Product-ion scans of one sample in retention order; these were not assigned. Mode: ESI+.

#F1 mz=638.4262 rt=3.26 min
59.0648 223
232.9784 49
504.2483 96
518.2595 219
526.1851 37
578.2577 51
582.2430 149
582.2604 51
638.4212 999

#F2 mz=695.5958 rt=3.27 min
59.0634 12
184.0808 64
308.9287 28
329.2455 29
351.3188 237
411.0297 96
411.0471 311
501.3692 106
501.3920 266
580.5341 999
580.5591 191
635.4568 470

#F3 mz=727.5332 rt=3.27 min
195.0322 64
309.2148 223
309.2288 122
327.2253 83
441.9815 97
442.9851 145
443.0439 194
607.5089 114
623.2570 173
667.2786 387
667.5175 999
667.5482 89

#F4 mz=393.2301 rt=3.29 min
57.0723 11
69.0746 50
71.0944 25
113.1424 48
115.0783 46
116.9684 73
121.0269 16
149.0235 999
150.0277 14
167.0336 67
167.0426 19
195.0358 148
195.0577 16
196.0382 26
199.0319 21
199.1404 11
199.1503 16
217.0194 93
232.9823 111
250.9922 18
261.1438 24
272.9081 12
279.1631 87
293.0063 70
306.9274 26
310.1559 85
314.9696 20
351.1655 21
352.0429 14
357.0517 14
374.9915 14
376.2584 145
393.2251 111

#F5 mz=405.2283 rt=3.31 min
116.9689 235
134.9782 24
149.0238 26
169.1067 14
195.0370 623
211.0295 23
211.1227 20
217.0253 21
218.0228 15
323.2252 999
341.2364 174
364.2465 106
370.0799 27
387.0490 127
405.2288 547

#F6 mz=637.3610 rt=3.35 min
165.0304 185
241.0622 54
297.1251 146
353.1872 650
525.2147 231
581.2764 999
619.0314 40

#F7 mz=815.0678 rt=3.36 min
324.9070 22
427.0111 503
427.0465 13
445.0103 81
560.9783 21
603.0265 858
621.0378 999
621.0697 15
621.0897 15
797.0577 513
797.0953 17
815.0687 494

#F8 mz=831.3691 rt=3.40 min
116.9689 21
195.0357 211
353.1909 10
441.9855 6
442.9923 7
581.2765 21
618.0046 12
619.0066 44
637.3392 212
813.0371 30
831.3681 999

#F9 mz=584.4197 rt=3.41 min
195.0371 480
196.0411 247
349.2751 33
371.0514 235
372.0593 153
390.0658 192
492.3611 235
543.2743 206
566.0875 210
567.4518 42
584.4154 999

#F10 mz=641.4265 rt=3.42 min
195.0262 95
219.1740 999
641.4246 129

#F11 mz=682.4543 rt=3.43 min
59.0650 39
637.3393 405
682.4568 999

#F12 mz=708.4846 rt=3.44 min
184.0740 201
648.3471 45
690.3474 23
708.4799 999

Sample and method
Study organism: Homo sapiens/Rattus norvegicus
Run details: method: QTOF positive mode
Study: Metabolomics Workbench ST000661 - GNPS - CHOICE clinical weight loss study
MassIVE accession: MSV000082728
